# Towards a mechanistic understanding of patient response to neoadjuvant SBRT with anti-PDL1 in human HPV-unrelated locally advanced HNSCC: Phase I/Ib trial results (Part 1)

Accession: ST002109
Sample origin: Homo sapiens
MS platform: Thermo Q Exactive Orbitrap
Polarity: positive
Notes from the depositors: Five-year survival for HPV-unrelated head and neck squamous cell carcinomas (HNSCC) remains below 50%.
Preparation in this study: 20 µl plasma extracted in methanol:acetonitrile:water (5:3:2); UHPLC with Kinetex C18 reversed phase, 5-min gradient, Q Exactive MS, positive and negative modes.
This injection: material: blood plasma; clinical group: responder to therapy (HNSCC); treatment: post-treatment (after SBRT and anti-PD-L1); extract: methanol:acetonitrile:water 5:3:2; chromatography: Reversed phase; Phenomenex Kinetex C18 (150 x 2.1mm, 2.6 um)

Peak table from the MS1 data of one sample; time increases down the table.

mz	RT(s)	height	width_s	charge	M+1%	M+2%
114.043	145	9.6e3	10	-	-	-
801.617	145	8.0e3	4	-	-	-
814.685	145	7.4e3	4	-	-	-
611.167	145	1.2e4	14	-	-	-
257.114	145	9.6e3	7	-	-	-
595.135	145	8.9e3	4	-	-	-
115.070	146	8.0e3	4	-	-	-
185.941	146	2.6e4	22	-	-	-
209.103	146	1.2e4	12	-	-	-
230.103	146	1.0e4	3	-	-	-
669.175	146	1.0e4	16	-	-	-
124.076	146	1.0e4	20	-	-	-
70.041	146	9.7e3	6	-	-	-
180.065	146	9.4e3	7	-	-	-
110.035	146	9.0e3	6	-	-	-
181.085	146	8.9e3	4	-	-	-
181.026	146	8.7e3	10	-	-	-
99.069	146	7.9e3	3	-	-	-
429.088	146	7.2e3	4	-	-	-
238.130	146	1.7e5	78	-	-	-
123.056	146	1.6e5	16	-	-	-
120.056	146	1.3e5	26	1	9	-
264.090	146	1.6e4	16	-	-	-
149.045	146	1.3e4	11	-	-	-
162.077	146	1.2e4	4	-	-	-
173.078	146	1.1e4	6	-	-	-
538.149	146	1.1e4	9	-	-	-
158.056	146	1.1e4	9	-	-	-
281.052	146	9.9e3	14	-	-	-
167.082	146	9.5e3	21	-	-	-
151.087	146	9.4e3	22	-	-	-
86.072	146	8.8e3	4	-	-	-
234.098	146	8.3e3	2	-	-	-
299.079	147	1.4e4	16	-	-	-
595.156	147	1.3e4	22	-	-	-
374.098	147	1.1e4	15	-	-	-
356.070	147	1.1e4	13	-	-	-
203.092	147	1.0e4	3	-	-	-
150.077	147	8.9e3	5	-	-	-
213.098	147	8.9e3	2	-	-	-
157.080	147	7.2e3	3	-	-	-
228.232	147	1.2e4	20	-	-	-
84.045	148	2.8e5	20	-	-	-
112.063	148	9.1e4	6	-	-	-
85.068	148	2.5e4	9	-	-	-
83.040	148	2.3e4	4	-	-	-
196.119	148	1.3e4	20	-	-	-
142.050	148	1.1e4	27	-	-	-
86.037	148	1.1e4	4	-	-	-
168.065	148	1.1e4	18	-	-	-
115.076	148	1.1e4	9	-	-	-
207.033	148	9.4e3	16	-	-	-
179.056	148	9.2e3	4	-	-	-
85.061	148	8.5e3	5	-	-	-
168.113	148	8.3e3	7	-	-	-
196.091	148	7.5e3	4	-	-	-
464.131	148	2.2e4	7	-	-	-
675.542	148	1.3e4	5	-	-	-
465.128	148	1.2e4	10	-	-	-
783.068	148	1.2e4	2	-	-	-
241.074	148	1.1e4	6	-	-	-
829.553	148	1.0e4	7	-	-	-
736.574	148	1.0e4	6	-	-	-
752.557	148	9.6e3	3	-	-	-
480.308	148	8.4e3	4	-	-	-
227.154	148	8.0e3	8	-	-	-
204.124	148	7.7e3	6	-	-	-
104.107	148	2.2e5	2	-	-	-
610.184	148	1.6e4	4	-	-	-
480.157	148	1.5e4	2	-	-	-
135.003	148	1.2e4	19	-	-	-
121.975	149	1.5e4	8	-	-	-
525.374	149	8.1e3	4	-	-	-
82.638	149	2.4e4	10	-	-	-
83.487	149	2.2e4	5	-	-	-
192.088	150	1.0e4	13	-	-	-
769.555	150	9.2e3	5	-	-	-
154.050	150	6.5e3	5	-	-	-
94.041	150	6.1e3	4	-	-	-
83.081	150	2.7e4	4	-	-	-
83.486	150	2.3e4	6	-	-	-
216.088	150	1.0e4	6	-	-	-
67.030	150	1.0e4	9	-	-	-
145.985	150	8.8e3	4	-	-	-
81.018	150	7.4e3	3	-	-	-
71.025	150	7.1e3	3	-	-	-
771.571	150	1.4e4	15	-	-	-
702.561	150	1.3e4	3	-	-	-
544.337	150	1.2e4	14	-	-	-
70.030	150	1.2e4	9	-	-	-
834.598	150	1.1e4	3	-	-	-
70.041	150	9.7e3	3	-	-	-
391.284	150	9.3e3	4	-	-	-
151.070	150	8.6e3	3	-	-	-
132.003	150	7.7e3	6	-	-	-
189.087	150	7.2e3	4	-	-	-
324.326	151	1.4e5	5	1	23	-
182.081	152	9.1e3	6	-	-	-
100.027	152	8.8e3	3	-	-	-
654.331	152	4.0e4	3	1	45	-
